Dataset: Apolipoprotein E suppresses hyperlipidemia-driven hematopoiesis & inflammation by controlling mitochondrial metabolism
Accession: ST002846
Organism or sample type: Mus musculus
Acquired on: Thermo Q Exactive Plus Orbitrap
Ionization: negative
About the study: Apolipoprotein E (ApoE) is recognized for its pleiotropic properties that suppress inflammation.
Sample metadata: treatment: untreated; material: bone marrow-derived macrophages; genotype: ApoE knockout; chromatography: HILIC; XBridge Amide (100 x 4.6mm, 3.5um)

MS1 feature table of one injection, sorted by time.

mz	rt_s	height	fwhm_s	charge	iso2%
426.023	874	4.1e5	24	1	-
293.486	874	3.5e5	21	2	-
527.970	874	3.2e5	19	1	-
263.475	874	3.0e5	19	2	-
252.491	874	2.9e5	21	-	-
543.944	874	1.6e5	22	-	-
233.030	874	8.0e4	9	-	-
442.018	874	5.8e4	10	-	-
294.485	874	5.3e4	15	-	-
236.992	874	5.2e4	36	-	-
565.927	874	5.0e4	21	-	-
549.952	874	4.6e4	22	-	-
235.974	874	4.6e4	67	-	-
252.992	874	3.8e4	19	-	-
137.892	874	3.7e4	62	-	-
212.936	874	3.5e4	30	-	-
78.959	876	3.8e5	24	-	-
587.980	876	1.8e5	19	1	16
301.475	876	1.1e5	14	-	-
350.458	876	6.2e4	17	-	-
535.954	876	5.0e4	9	-	-
264.474	876	5.0e4	19	-	-
192.911	876	4.0e4	57	-	-
208.945	876	3.8e4	35	-	-
365.889	876	3.3e4	48	-	-
122.025	880	7.2e4	21	-	-
609.964	880	3.8e4	17	-	-
742.071	881	8.2e4	12	-	-
258.182	883	3.4e4	21	-	-
131.083	885	4.6e5	26	-	-
154.996	885	7.8e4	28	-	-
174.102	885	4.7e4	24	-	-
345.558	885	4.1e4	9	-	-
328.959	886	2.1e5	104	-	-
255.108	886	1.0e5	24	-	-
318.512	886	9.0e4	9	-	-
158.911	886	8.7e4	34	-	-
209.081	886	6.1e4	22	-	-
140.973	886	5.6e4	24	-	-
60.020	886	5.4e4	9	-	-
330.956	888	1.2e5	83	-	-
271.081	888	5.5e4	27	-	-
267.015	893	4.5e5	12	1	-
125.900	893	1.3e5	53	-	-
154.995	893	8.0e4	34	-	-
406.937	893	3.4e4	67	-	-
141.363	895	3.9e4	58	-	-
442.142	895	3.9e4	62	-	-
554.125	895	3.9e4	7	-	-
253.217	895	3.3e4	205	-	-
118.999	897	5.1e4	10	-	-
76.970	897	4.9e4	71	-	-
60.020	897	4.8e4	29	-	-
327.051	897	4.3e4	7	-	-
633.130	898	3.9e5	10	1	10
306.066	898	3.2e5	10	2	-
649.103	898	2.3e5	10	1	18
163.025	898	1.4e5	14	-	-
175.025	898	1.4e5	10	-	-
67.908	898	1.2e5	7	-	-
316.061	898	9.5e4	10	-	-
205.035	898	9.4e4	10	-	-
655.112	898	8.1e4	10	-	-
111.009	898	8.0e4	12	-	-
189.041	898	6.5e4	12	-	-
333.029	898	6.3e4	10	-	-
190.018	898	6.3e4	12	-	-
67.907	898	6.1e4	8	-	-
324.042	898	6.0e4	10	-	-
161.009	898	6.0e4	10	-	-
145.014	898	4.9e4	39	-	-
219.051	898	4.9e4	10	-	-
135.030	898	4.6e4	31	-	-
267.054	898	4.0e4	14	-	-
196.903	898	3.9e4	43	-	-
208.945	898	3.8e4	122	-	-
174.041	898	3.6e4	7	-	-
276.932	898	3.4e4	8	-	-
92.928	900	9.2e5	7	-	-
94.925	900	5.7e5	7	-	-
305.024	900	1.3e5	8	-	-
671.085	900	8.8e4	12	-	-
210.939	900	5.2e4	48	-	-
224.023	900	5.1e4	9	-	-
667.067	900	3.4e4	10	-	-
227.101	902	1.7e5	29	-	-
241.086	902	1.3e5	22	-	-
328.063	902	3.6e4	151	-	-
388.542	903	5.1e4	10	-	-
319.064	903	4.1e4	24	-	-
145.092	903	4.0e4	21	-	-
158.925	905	9.7e4	14	-	-
243.075	905	7.8e4	29	-	-
159.114	905	5.8e4	21	-	-
119.032	907	6.0e4	103	-	-
203.057	909	5.2e4	29	-	-
116.929	915	6.5e5	81	-	-
158.912	915	1.0e5	31	-	-
535.084	915	9.9e4	10	-	-
251.962	915	5.6e4	17	-	-
386.096	917	3.6e5	10	2	-
482.961	917	3.3e5	14	1	-
402.996	917	2.0e5	15	-	-
240.977	917	9.3e4	17	-	-
504.944	917	4.7e4	14	-	-
520.917	917	3.4e4	17	-	-
281.972	919	8.8e4	10	-	-
154.995	919	8.4e4	55	-	-
252.999	919	8.1e4	9	-	-
140.972	921	6.5e4	38	-	-
60.020	921	4.5e4	14	-	-
158.911	922	8.2e4	44	-	-
307.151	924	1.4e5	24	1	-
60.020	934	4.2e4	21	-	-
89.024	938	1.0e5	33	-	-
69.009	940	4.9e5	9	-	-
98.967	941	5.9e5	85	-	-
119.039	941	7.1e4	260	-	-
141.063	943	5.6e4	55	-	-
125.900	945	9.5e4	14	-	-
140.973	945	3.7e4	9	-	-
141.079	945	3.5e4	35	-	-
481.977	947	7.0e4	16	-	-
119.031	947	6.3e4	21	-	-
402.011	947	4.1e4	14	-	-
69.009	950	5.0e5	12	-	-
334.995	952	1.2e5	11	-	-
76.970	959	5.6e4	107	-	-
141.012	961	1.5e5	35	-	-
154.997	961	8.3e4	56	-	-
119.031	961	7.1e4	19	-	-
338.989	961	5.0e4	65	-	-
135.020	963	9.4e4	53	-	-
122.025	963	6.4e4	19	-	-
125.900	964	1.0e5	48	-	-
521.983	964	9.3e4	21	-	-
158.912	964	9.3e4	32	-	-
60.020	964	5.1e4	16	-	-
301.484	964	3.6e4	28	-	-
140.672	964	3.4e4	131	-	-
69.009	966	5.3e5	23	-	-
61.020	966	4.8e4	28	-	-
112.052	968	4.4e5	37	-	-
598.184	968	4.1e4	18	2	-
210.939	973	4.3e4	30	-	-
158.911	975	7.7e4	12	-	-
442.018	975	3.6e4	33	-	-
154.992	975	3.3e4	79	-	-
155.007	977	8.2e4	310	-	-
155.054	977	3.6e4	16	-	-
122.025	978	8.5e4	14	-	-
210.939	980	4.9e4	53	-	-
158.911	985	7.9e4	21	-	-
156.984	987	4.3e4	69	-	-
141.064	989	4.4e4	11	-	-
116.929	992	6.3e5	16	-	-
141.011	992	1.4e5	42	-	-
544.680	992	4.8e4	11	-	-
140.973	994	4.5e4	23	-	-
154.995	996	8.5e4	72	-	-
158.912	998	9.6e4	21	-	-
323.146	998	5.1e4	28	-	-
112.052	999	3.8e5	56	-	-
116.929	1005	6.7e5	32	-	-
69.009	1005	5.7e5	33	-	-
60.020	1010	5.8e4	19	-	-
198.909	1013	9.6e4	12	-	-
122.025	1013	6.1e4	12	-	-
141.012	1015	1.3e5	54	-	-
141.012	1015	1.2e5	42	-	-
125.900	1015	9.7e4	26	-	-
208.924	1015	3.3e4	39	-	-
154.995	1017	9.8e4	25	-	-
119.031	1017	6.8e4	62	-	-
69.009	1019	5.0e5	9	-	-
122.025	1022	6.9e4	18	-	-
89.027	1024	3.5e4	30	-	-
69.009	1026	5.0e5	33	-	-
125.900	1029	9.5e4	34	-	-
76.970	1033	5.2e4	18	-	-
122.025	1038	7.3e4	9	-	-
140.973	1040	3.8e4	11	-	-
116.929	1042	6.2e5	25	-	-
210.938	1042	5.2e4	40	-	-
158.912	1045	8.6e4	44	-	-
122.025	1047	5.9e4	11	-	-
141.012	1049	1.1e5	79	-	-
76.970	1049	5.2e4	37	-	-
154.995	1050	8.7e4	63	-	-
119.031	1050	7.1e4	119	-	-
122.025	1056	6.8e4	17	-	-
60.020	1059	4.7e4	16	-	-
125.900	1061	1.1e5	12	-	-
309.101	1061	3.5e4	74	-	-
210.940	1063	5.0e4	74	-	-
156.984	1063	4.0e4	26	-	-
61.020	1066	5.0e4	9	-	-
65.014	1068	7.2e5	14	-	-
125.900	1070	8.2e4	12	-	-
210.939	1070	4.6e4	49	-	-
